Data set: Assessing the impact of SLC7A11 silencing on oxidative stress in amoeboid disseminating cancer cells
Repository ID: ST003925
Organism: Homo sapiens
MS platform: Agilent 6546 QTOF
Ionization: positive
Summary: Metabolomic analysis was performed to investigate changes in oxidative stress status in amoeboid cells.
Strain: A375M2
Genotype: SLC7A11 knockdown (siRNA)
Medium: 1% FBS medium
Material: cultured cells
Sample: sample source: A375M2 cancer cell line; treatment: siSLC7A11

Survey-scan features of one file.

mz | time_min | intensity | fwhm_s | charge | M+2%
235.118 | 6.83 | 1.5e5 | 13 | 1 | -
202.179 | 6.83 | 4.5e4 | 6 | 1 | -
300.165 | 6.84 | 1.5e5 | 6 | 1 | 3
283.212 | 6.86 | 6.0e4 | 4 | 1 | -
344.057 | 6.91 | 1.0e5 | 5 | 1 | -
132.101 | 6.93 | 1.3e5 | 10 | 1 | -
322.075 | 6.93 | 2.6e4 | 5 | - | -
327.079 | 6.94 | 2.7e4 | 5 | 1 | -
136.075 | 6.96 | 2.6e5 | 5 | 1 | -
123.043 | 6.96 | 1.6e5 | 5 | 1 | -
119.049 | 6.96 | 7.6e4 | 5 | 1 | -
165.054 | 6.96 | 7.5e4 | 5 | 1 | -
182.080 | 6.96 | 5.6e4 | 4 | 1 | -
346.011 | 6.96 | 3.8e4 | 10 | 1 | -
147.043 | 6.96 | 3.7e4 | 5 | 1 | -
136.061 | 6.99 | 2.9e4 | 13 | 1 | -
294.105 | 7.03 | 3.2e5 | 6 | 1 | 2
209.091 | 7.03 | 1.9e5 | 6 | 1 | -
255.096 | 7.03 | 1.5e5 | 6 | 1 | -
272.123 | 7.03 | 1.4e5 | 6 | 1 | 3
226.118 | 7.03 | 6.8e4 | 6 | 1 | -
130.049 | 7.03 | 6.7e4 | 6 | 1 | -
453.316 | 7.03 | 4.9e4 | 5 | 1 | 4
156.065 | 7.03 | 3.1e4 | 6 | 1 | -
211.107 | 7.04 | 4.5e4 | 26 | 1 | -
279.094 | 7.04 | 2.5e4 | 29 | 1 | -
257.112 | 7.06 | 3.0e4 | 24 | 1 | -
165.030 | 7.09 | 3.1e4 | 11 | 1 | -
281.123 | 7.11 | 2.6e5 | 6 | 1 | -
235.118 | 7.11 | 1.3e5 | 6 | 1 | -
524.190 | 7.11 | 2.6e4 | 6 | 1 | -
204.038 | 7.14 | 4.4e4 | 7 | 1 | -
295.139 | 7.14 | 3.1e4 | 11 | 1 | -
218.138 | 7.14 | 3.1e4 | 10 | - | -
355.142 | 7.16 | 2.4e4 | 6 | 1 | -
199.107 | 7.19 | 1.7e5 | 23 | 1 | 1
181.096 | 7.19 | 8.0e4 | 24 | 1 | -
245.112 | 7.19 | 6.7e4 | 15 | - | -
267.094 | 7.19 | 6.2e4 | 20 | - | -
100.075 | 7.19 | 3.8e4 | 18 | 1 | -
247.074 | 7.24 | 2.8e5 | 8 | - | -
269.055 | 7.24 | 5.4e4 | 8 | - | -
212.037 | 7.24 | 5.1e4 | 8 | 1 | -
195.112 | 7.26 | 2.1e6 | 9 | 1 | 1
241.117 | 7.26 | 6.0e5 | 9 | 1 | -
184.042 | 7.26 | 6.6e4 | 8 | - | -
202.052 | 7.26 | 5.6e4 | 8 | - | -
167.081 | 7.26 | 2.9e4 | 9 | 1 | -
263.099 | 7.28 | 1.6e6 | 8 | 1 | 2
209.091 | 7.28 | 1.5e5 | 8 | 1 | 1
255.096 | 7.28 | 9.4e4 | 8 | 1 | -
273.107 | 7.28 | 8.5e4 | 8 | 1 | -
503.209 | 7.28 | 6.4e4 | 6 | 1 | 5
295.088 | 7.28 | 6.0e4 | 7 | 1 | -
130.049 | 7.28 | 3.1e4 | 8 | - | -
295.138 | 7.29 | 2.4e4 | 6 | 1 | -
165.030 | 7.39 | 6.2e4 | 7 | 1 | -
182.057 | 7.39 | 3.7e4 | 5 | - | -
218.138 | 7.39 | 3.6e4 | 6 | 1 | -
109.004 | 7.39 | 3.1e4 | 7 | - | -
230.047 | 7.43 | 5.0e5 | 7 | 1 | 5
247.074 | 7.43 | 4.1e5 | 7 | 1 | 5
201.068 | 7.43 | 2.8e5 | 7 | 1 | 5
158.026 | 7.43 | 1.6e5 | 7 | 1 | 5
204.039 | 7.43 | 1.5e5 | 8 | 1 | 5
212.036 | 7.43 | 8.7e4 | 7 | 1 | 5
184.042 | 7.43 | 7.7e4 | 7 | 1 | 6
202.052 | 7.43 | 7.0e4 | 7 | 1 | 21
269.055 | 7.43 | 6.5e4 | 7 | 1 | 6
460.983 | 7.43 | 2.5e4 | 7 | 1 | -
263.099 | 7.44 | 1.3e6 | 5 | - | -
209.091 | 7.44 | 1.7e5 | 7 | 1 | 2
126.054 | 7.44 | 1.6e5 | 26 | 1 | -
255.096 | 7.44 | 9.6e4 | 7 | 1 | -
113.005 | 7.44 | 6.2e4 | 7 | 1 | 6
503.209 | 7.44 | 4.9e4 | 5 | 1 | -
241.127 | 7.44 | 3.8e4 | 7 | - | -
128.070 | 7.44 | 3.4e4 | 8 | 1 | -
130.049 | 7.44 | 2.9e4 | 7 | - | -
487.017 | 7.44 | 2.7e4 | 6 | 1 | -
227.101 | 7.46 | 1.6e5 | 7 | 1 | 2
295.089 | 7.46 | 1.1e5 | 7 | 1 | 3
273.107 | 7.46 | 1.0e5 | 7 | 1 | 4
156.065 | 7.46 | 2.7e4 | 6 | 1 | -
497.165 | 7.46 | 2.7e4 | 4 | 1 | -
257.056 | 7.49 | 6.6e5 | 12 | 1 | 5
491.122 | 7.49 | 4.7e4 | 9 | 1 | 12
190.016 | 7.54 | 6.2e4 | 11 | 1 | 6
235.074 | 7.56 | 5.0e5 | 9 | 1 | 5
218.047 | 7.56 | 1.0e5 | 8 | 1 | 6
110.025 | 7.56 | 5.3e4 | 8 | 1 | 6
197.128 | 7.56 | 4.7e4 | 8 | 1 | -
396.259 | 7.58 | 2.4e5 | 8 | 1 | 4
295.125 | 7.61 | 3.4e4 | 5 | - | -
214.917 | 7.68 | 1.7e5 | 230 | - | -
102.925 | 7.68 | 3.6e4 | 39 | - | -
116.941 | 7.68 | 3.0e4 | 224 | - | -
118.920 | 7.69 | 8.6e4 | 228 | - | -
408.259 | 7.71 | 3.5e4 | 8 | 1 | 5
264.144 | 7.76 | 3.1e4 | 9 | 1 | -
396.259 | 7.79 | 1.7e5 | 9 | 1 | 4
120.080 | 7.86 | 3.8e6 | 12 | 1 | -
195.112 | 7.86 | 1.1e6 | 12 | 1 | 1
103.054 | 7.86 | 1.0e6 | 12 | 1 | 1
241.117 | 7.86 | 3.4e5 | 12 | 1 | 2
263.099 | 7.86 | 3.1e5 | 6 | 1 | 2
107.049 | 7.86 | 2.1e5 | 12 | 1 | -
166.085 | 7.86 | 1.5e5 | 12 | 1 | -
105.044 | 7.86 | 1.5e5 | 12 | 1 | -
131.048 | 7.86 | 7.8e4 | 12 | 1 | -
119.072 | 7.86 | 4.3e4 | 12 | - | -
105.069 | 7.86 | 3.8e4 | 13 | 1 | -
379.995 | 7.86 | 3.1e4 | 11 | 1 | -
118.064 | 7.86 | 3.0e4 | 12 | - | -
102.046 | 7.86 | 2.8e4 | 12 | - | -
121.064 | 7.86 | 2.7e4 | 12 | 1 | -
121.091 | 7.86 | 2.7e4 | 11 | - | -
149.059 | 7.86 | 2.4e4 | 12 | - | -
120.086 | 7.94 | 1.2e5 | 6 | - | -
578.363 | 7.96 | 4.3e4 | 7 | 1 | 9
217.103 | 7.96 | 4.0e4 | 11 | 1 | -
220.117 | 7.98 | 2.4e5 | 5 | 1 | 2
461.208 | 7.98 | 1.1e5 | 5 | 1 | -
202.106 | 7.98 | 5.8e4 | 5 | 1 | -
103.060 | 7.98 | 4.8e4 | 13 | - | -
184.096 | 7.98 | 4.0e4 | 6 | 1 | -
242.099 | 7.99 | 1.4e6 | 5 | 1 | 2
258.064 | 7.99 | 3.8e4 | 9 | 1 | -
434.027 | 7.99 | 3.7e4 | 9 | 1 | 6
264.080 | 7.99 | 2.6e4 | 8 | 1 | -
211.143 | 8.06 | 5.5e6 | 6 | 1 | 1
124.075 | 8.06 | 1.6e5 | 6 | 1 | 1
169.133 | 8.06 | 1.5e5 | 6 | 1 | -
138.091 | 8.06 | 1.3e5 | 6 | 1 | -
183.148 | 8.06 | 1.0e5 | 6 | 1 | -
155.081 | 8.06 | 9.6e4 | 6 | 1 | -
112.111 | 8.06 | 8.6e4 | 6 | 1 | -
209.127 | 8.06 | 6.3e4 | 6 | 1 | 27
212.156 | 8.06 | 4.5e4 | 8 | - | -
453.316 | 8.08 | 5.5e4 | 5 | 1 | -
242.099 | 8.09 | 1.3e6 | 4 | 1 | 2
461.208 | 8.09 | 1.3e5 | 4 | 1 | -
126.054 | 8.11 | 8.1e4 | 21 | - | -
887.246 | 8.13 | 8.3e4 | 16 | 1 | -
485.355 | 8.14 | 2.6e4 | 7 | 1 | -
471.086 | 8.16 | 7.3e4 | 18 | - | -
647.046 | 8.18 | 8.3e4 | 19 | 1 | -
465.316 | 8.19 | 2.5e4 | 6 | 1 | -
595.188 | 8.21 | 4.1e4 | 13 | 1 | -
433.137 | 8.23 | 1.0e7 | 15 | 1 | 7
436.140 | 8.23 | 1.1e6 | 15 | 1 | 6
201.068 | 8.23 | 8.7e5 | 15 | 1 | 5
865.266 | 8.23 | 5.8e5 | 9 | 1 | 19
158.026 | 8.23 | 3.6e5 | 15 | 1 | 4
868.269 | 8.23 | 1.3e5 | 9 | 1 | 17
267.078 | 8.23 | 1.1e5 | 15 | 1 | 6
416.110 | 8.23 | 8.2e4 | 15 | 1 | -
330.110 | 8.23 | 8.0e4 | 15 | 1 | -
434.248 | 8.23 | 6.2e4 | 13 | - | -
290.072 | 8.23 | 3.9e4 | 15 | 1 | -
1297.395 | 8.23 | 3.5e4 | 5 | 1 | 39
184.041 | 8.23 | 3.2e4 | 15 | 1 | -
202.052 | 8.23 | 3.0e4 | 16 | - | -
304.095 | 8.24 | 1.7e6 | 15 | 1 | 5
358.105 | 8.24 | 9.4e5 | 11 | 1 | 6
287.068 | 8.24 | 3.7e5 | 15 | 1 | 6
212.036 | 8.24 | 1.8e5 | 16 | 1 | 5
307.098 | 8.24 | 1.6e5 | 16 | 1 | 5
370.105 | 8.24 | 1.4e5 | 15 | 1 | 6
113.005 | 8.24 | 9.0e4 | 15 | 1 | 6
128.070 | 8.24 | 7.2e4 | 16 | 1 | -
415.126 | 8.24 | 5.2e4 | 16 | 1 | -
457.118 | 8.24 | 4.5e4 | 18 | - | -
312.099 | 8.24 | 4.4e4 | 15 | - | -
286.084 | 8.24 | 4.0e4 | 9 | - | -
186.057 | 8.24 | 3.8e4 | 15 | 1 | 11
903.212 | 8.24 | 3.8e4 | 17 | - | -
1041.228 | 8.24 | 3.5e4 | 16 | - | -
1079.175 | 8.28 | 2.6e4 | 17 | - | -
455.118 | 8.31 | 7.4e5 | 18 | 1 | -
458.122 | 8.31 | 7.2e4 | 18 | - | -
417.126 | 8.31 | 2.9e4 | 10 | - | -
360.111 | 8.31 | 2.7e4 | 5 | - | -
418.130 | 8.33 | 8.8e5 | 7 | 1 | 6
340.094 | 8.33 | 4.3e4 | 12 | 1 | -
277.078 | 8.34 | 2.6e4 | 10 | 1 | -
261.129 | 8.41 | 8.4e4 | 8 | 1 | -
384.770 | 8.43 | 5.7e4 | 5 | 2 | -
136.061 | 8.43 | 3.4e4 | 7 | 1 | -
196.906 | 8.44 | 1.4e5 | 20 | - | -
214.917 | 8.46 | 1.6e5 | 21 | - | -
118.920 | 8.46 | 9.2e4 | 19 | - | -
428.827 | 8.46 | 2.7e4 | 21 | - | -
390.880 | 8.49 | 5.9e4 | 20 | - | -
709.931 | 8.49 | 2.8e4 | 5 | - | -
176.970 | 8.51 | 5.6e4 | 21 | - | -
236.899 | 8.51 | 4.1e4 | 19 | - | -
828.085 | 8.51 | 2.7e4 | 6 | 3 | -
158.960 | 8.54 | 8.1e4 | 21 | - | -
116.941 | 8.54 | 3.2e4 | 20 | - | -
232.153 | 8.56 | 2.3e5 | 10 | 1 | -
173.080 | 8.56 | 3.5e4 | 12 | - | -
102.925 | 8.58 | 3.4e4 | 19 | - | -
823.590 | 8.63 | 7.6e4 | 6 | 3 | -
706.080 | 8.63 | 6.6e4 | 5 | - | -
706.223 | 8.63 | 6.3e4 | 5 | - | -
706.366 | 8.63 | 5.8e4 | 5 | - | -
705.936 | 8.63 | 5.1e4 | 5 | 1 | -
823.424 | 8.64 | 6.4e4 | 5 | 3 | -
706.509 | 8.64 | 4.2e4 | 5 | - | -
988.308 | 8.64 | 3.8e4 | 6 | 1 | -
988.106 | 8.64 | 3.6e4 | 6 | - | -
987.907 | 8.64 | 2.8e4 | 6 | 1 | -
988.509 | 8.64 | 2.4e4 | 6 | - | -
823.257 | 8.64 | 2.4e4 | 6 | - | -
135.970 | 8.73 | 3.1e4 | 11 | - | -
228.053 | 8.73 | 2.7e4 | 11 | - | -
377.995 | 8.73 | 2.7e4 | 10 | - | -
220.934 | 8.74 | 6.8e4 | 12 | - | -
284.009 | 8.74 | 3.9e4 | 10 | 2 | -
181.074 | 8.74 | 3.4e4 | 14 | - | -
180.062 | 8.76 | 4.7e6 | 11 | 1 | 1
126.054 | 8.76 | 2.0e6 | 12 | 1 | 1
113.023 | 8.76 | 1.2e6 | 12 | 1 | 1
242.032 | 8.76 | 3.0e5 | 11 | 1 | 2
371.990 | 8.76 | 2.3e5 | 11 | 1 | 3
196.027 | 8.76 | 1.4e5 | 9 | 1 | 2
305.155 | 8.76 | 9.5e4 | 8 | 1 | -
393.972 | 8.76 | 8.7e4 | 11 | 1 | 4
112.039 | 8.76 | 6.0e4 | 11 | - | -
353.979 | 8.76 | 4.6e4 | 11 | 1 | -
242.916 | 8.76 | 2.6e4 | 12 | - | -
226.055 | 8.78 | 1.3e5 | 11 | 1 | -
177.054 | 8.78 | 1.1e5 | 9 | 2 | -
124.990 | 8.78 | 1.1e5 | 11 | - | -
399.105 | 8.78 | 7.3e4 | 9 | 1 | -
356.012 | 8.78 | 5.0e4 | 10 | 1 | -
109.013 | 8.78 | 2.9e4 | 11 | - | -
158.080 | 8.79 | 6.0e4 | 9 | - | -
205.096 | 8.81 | 9.3e4 | 8 | 1 | -
188.070 | 8.83 | 6.1e5 | 9 | 1 | 1
146.059 | 8.83 | 1.7e5 | 9 | 1 | -
118.064 | 8.83 | 1.1e5 | 9 | 1 | -
144.080 | 8.83 | 1.1e5 | 9 | 1 | -
132.080 | 8.83 | 6.6e4 | 8 | 1 | -
159.091 | 8.83 | 6.4e4 | 9 | 1 | -
143.072 | 8.83 | 5.6e4 | 9 | - | -
117.057 | 8.83 | 4.7e4 | 8 | - | -
115.053 | 8.83 | 4.2e4 | 9 | 1 | -
170.059 | 8.83 | 4.1e4 | 9 | 1 | -
142.064 | 8.83 | 3.7e4 | 8 | - | -
130.064 | 8.83 | 2.9e4 | 9 | 1 | -
316.210 | 8.91 | 4.0e4 | 6 | 1 | -
102.925 | 8.94 | 3.2e4 | 20 | - | -
197.127 | 8.96 | 1.0e6 | 6 | 1 | 1
243.132 | 8.96 | 7.5e4 | 6 | 1 | -
116.940 | 8.96 | 3.1e4 | 21 | - | -
214.917 | 9.01 | 1.6e5 | 21 | - | -
171.112 | 9.01 | 2.6e4 | 6 | - | -
196.906 | 9.03 | 1.3e5 | 21 | - | -
118.920 | 9.03 | 8.4e4 | 20 | - | -
158.960 | 9.05 | 7.4e4 | 22 | - | -
176.970 | 9.05 | 6.2e4 | 21 | - | -
349.181 | 9.06 | 1.1e5 | 7 | 1 | 3
390.880 | 9.08 | 5.6e4 | 22 | - | -
249.156 | 9.08 | 5.3e4 | 10 | 1 | -
212.088 | 9.10 | 2.6e4 | 6 | 1 | -
182.011 | 9.21 | 7.9e4 | 17 | 1 | -
347.050 | 9.23 | 3.9e4 | 15 | - | -
261.122 | 9.25 | 7.6e4 | 6 | 1 | -
307.127 | 9.25 | 7.0e4 | 7 | 1 | 17
385.972 | 9.25 | 3.4e4 | 15 | 1 | -
221.112 | 9.26 | 2.0e5 | 14 | 1 | 16
188.037 | 9.26 | 4.8e4 | 15 | 1 | -
341.997 | 9.26 | 3.8e4 | 15 | - | -
331.073 | 9.26 | 3.8e4 | 15 | 1 | -
253.062 | 9.28 | 3.0e4 | 12 | 1 | -
329.062 | 9.28 | 2.6e4 | 12 | 1 | -
357.974 | 9.30 | 1.9e5 | 15 | 1 | 3
309.103 | 9.30 | 7.0e4 | 14 | 1 | -
120.989 | 9.30 | 4.2e4 | 13 | 1 | -
523.007 | 9.30 | 3.1e4 | 15 | 1 | 10
325.069 | 9.31 | 8.6e5 | 13 | 1 | 3
144.065 | 9.31 | 2.6e5 | 13 | 1 | -
353.068 | 9.31 | 1.8e5 | 11 | 1 | 3
237.090 | 9.31 | 1.0e5 | 13 | 1 | -
393.207 | 9.31 | 8.5e4 | 7 | 1 | 4
281.079 | 9.31 | 5.1e4 | 13 | 1 | -
555.917 | 9.31 | 2.6e4 | 14 | 1 | -
126.054 | 9.33 | 4.0e6 | 15 | 1 | 1
166.046 | 9.33 | 1.5e6 | 14 | 1 | -
188.028 | 9.33 | 7.2e5 | 13 | 1 | 1
518.107 | 9.33 | 1.2e5 | 9 | 1 | 6
220.934 | 9.33 | 9.4e4 | 17 | - | -
468.126 | 9.33 | 8.6e4 | 12 | 1 | 7
683.146 | 9.33 | 6.7e4 | 9 | 1 | 9
501.032 | 9.33 | 4.6e4 | 13 | 1 | 7
100.010 | 9.33 | 3.3e4 | 15 | 1 | -
395.921 | 9.33 | 3.3e4 | 18 | 1 | -
412.860 | 9.33 | 3.2e4 | 154 | - | -
204.002 | 9.33 | 3.1e4 | 10 | - | -
848.185 | 9.33 | 2.9e4 | 7 | 1 | -
577.900 | 9.33 | 2.5e4 | 15 | 1 | -
309.091 | 9.35 | 3.2e5 | 13 | 1 | 17
198.952 | 9.35 | 5.0e4 | 72 | - | -
538.978 | 9.35 | 3.3e4 | 15 | 1 | -
138.022 | 9.36 | 2.1e5 | 17 | 1 | -
379.956 | 9.36 | 8.2e4 | 17 | - | -
242.916 | 9.36 | 2.7e4 | 16 | - | -
363.979 | 9.36 | 2.6e4 | 15 | 1 | -
122.044 | 9.38 | 3.6e4 | 18 | - | -
246.168 | 9.46 | 2.5e4 | 6 | 1 | -
261.122 | 9.50 | 1.9e5 | 7 | 1 | -
307.127 | 9.50 | 6.7e4 | 7 | 1 | 4
135.067 | 9.50 | 5.5e4 | 6 | 1 | -
329.109 | 9.51 | 9.1e4 | 7 | 1 | 3
130.158 | 9.51 | 8.9e4 | 6 | 1 | -
180.062 | 9.53 | 6.2e4 | 35 | 1 | -
197.127 | 9.55 | 8.4e5 | 5 | 1 | 1
437.233 | 9.55 | 1.0e5 | 6 | 1 | 4
243.132 | 9.55 | 6.1e4 | 6 | 1 | 4
265.114 | 9.56 | 8.4e4 | 5 | 1 | -
181.096 | 9.58 | 9.9e4 | 6 | 1 | -
229.099 | 9.58 | 6.7e4 | 6 | 1 | 6
275.104 | 9.58 | 3.9e4 | 6 | 1 | -
304.094 | 9.60 | 5.0e4 | 11 | 1 | 6
583.168 | 9.60 | 3.6e4 | 12 | 1 | 10
558.184 | 9.61 | 1.1e6 | 12 | 1 | 8
580.165 | 9.61 | 3.2e5 | 11 | 1 | 9
561.187 | 9.61 | 1.1e5 | 12 | 1 | 8
362.239 | 9.61 | 1.1e5 | 8 | 1 | 3
201.068 | 9.61 | 4.0e4 | 13 | 1 | 6
298.569 | 9.61 | 3.8e4 | 12 | 2 | -
596.132 | 9.61 | 3.4e4 | 11 | - | -
772.093 | 9.61 | 3.0e4 | 12 | 1 | 15
483.151 | 9.63 | 5.1e4 | 11 | 1 | -
611.481 | 9.63 | 2.6e4 | 5 | 1 | -
174.184 | 9.73 | 5.5e4 | 5 | 1 | -
481.259 | 9.75 | 1.1e5 | 6 | 1 | 5
236.898 | 9.78 | 4.1e4 | 137 | - | -
116.940 | 9.78 | 3.0e4 | 139 | - | -
118.920 | 9.85 | 8.0e4 | 149 | - | -
215.124 | 9.85 | 2.6e4 | 9 | - | -
171.098 | 9.88 | 2.4e4 | 10 | - | -
525.285 | 9.91 | 9.0e4 | 5 | 1 | 6
229.099 | 10.03 | 7.2e4 | 7 | 1 | 5
275.104 | 10.03 | 2.7e4 | 6 | 1 | -
181.096 | 10.05 | 8.6e4 | 6 | 1 | -
569.311 | 10.08 | 8.4e4 | 5 | 1 | 6
475.323 | 10.10 | 1.3e5 | 6 | 1 | 4
211.143 | 10.11 | 1.6e6 | 5 | 1 | 1
257.148 | 10.11 | 2.4e5 | 5 | 1 | 2
155.080 | 10.11 | 3.3e4 | 5 | - | -
318.141 | 10.13 | 2.3e5 | 6 | 1 | 2
143.081 | 10.13 | 1.0e5 | 5 | 1 | -
779.516 | 10.16 | 3.1e4 | 8 | - | -
779.699 | 10.16 | 2.9e4 | 7 | - | -
779.425 | 10.16 | 2.8e4 | 7 | - | -
857.366 | 10.16 | 2.8e4 | 8 | - | -
857.467 | 10.18 | 3.5e4 | 6 | - | -
779.608 | 10.18 | 3.5e4 | 6 | - | -
613.337 | 10.21 | 7.3e4 | 5 | 1 | 7
169.096 | 10.26 | 9.8e4 | 6 | 1 | -
211.143 | 10.28 | 1.0e6 | 5 | 1 | -
257.148 | 10.28 | 1.4e5 | 5 | 1 | -
155.081 | 10.28 | 6.1e4 | 6 | 1 | -
657.363 | 10.35 | 6.0e4 | 5 | 1 | 9
475.323 | 10.38 | 2.2e5 | 6 | 1 | 6
588.406 | 10.43 | 3.6e4 | 6 | 1 | -
701.388 | 10.46 | 4.2e4 | 5 | 1 | -
362.189 | 10.46 | 3.7e4 | 5 | 2 | -
318.140 | 10.48 | 3.4e4 | 8 | 1 | -
120.055 | 10.50 | 1.3e5 | 10 | 1 | -
384.202 | 10.58 | 3.3e4 | 6 | 2 | -
372.120 | 10.70 | 1.8e5 | 15 | 1 | 7
348.114 | 10.71 | 3.0e4 | 6 | 1 | -
211.143 | 10.75 | 9.2e5 | 5 | 1 | 1
169.096 | 10.75 | 1.1e5 | 7 | 1 | -
257.148 | 10.75 | 8.7e4 | 6 | 1 | -
279.130 | 10.75 | 7.8e4 | 5 | 1 | 5
155.081 | 10.75 | 5.7e4 | 5 | 1 | -
318.140 | 10.76 | 2.0e5 | 5 | 1 | -
296.159 | 10.76 | 3.9e4 | 6 | - | -
348.236 | 10.80 | 2.8e4 | 7 | 1 | -
326.115 | 10.85 | 5.8e4 | 15 | - | -
296.158 | 10.93 | 5.8e4 | 6 | 1 | -
300.335 | 10.93 | 3.9e4 | 7 | 1 | -
211.143 | 10.95 | 1.1e6 | 6 | 1 | 1
279.130 | 10.95 | 1.5e5 | 6 | 1 | -
257.148 | 10.95 | 1.2e5 | 6 | 1 | -
143.080 | 10.95 | 7.4e4 | 6 | - | -
318.140 | 10.95 | 4.9e4 | 6 | 1 | -
155.080 | 10.95 | 2.6e4 | 6 | - | -
394.102 | 10.98 | 7.7e4 | 6 | 1 | -
304.209 | 11.05 | 3.0e4 | 5 | - | -
273.165 | 11.18 | 3.2e4 | 10 | - | -
318.140 | 11.21 | 4.6e4 | 5 | - | -
304.209 | 11.23 | 2.5e4 | 4 | - | -
188.069 | 11.36 | 3.9e4 | 5 | 1 | -
330.142 | 11.38 | 3.1e4 | 5 | - | -
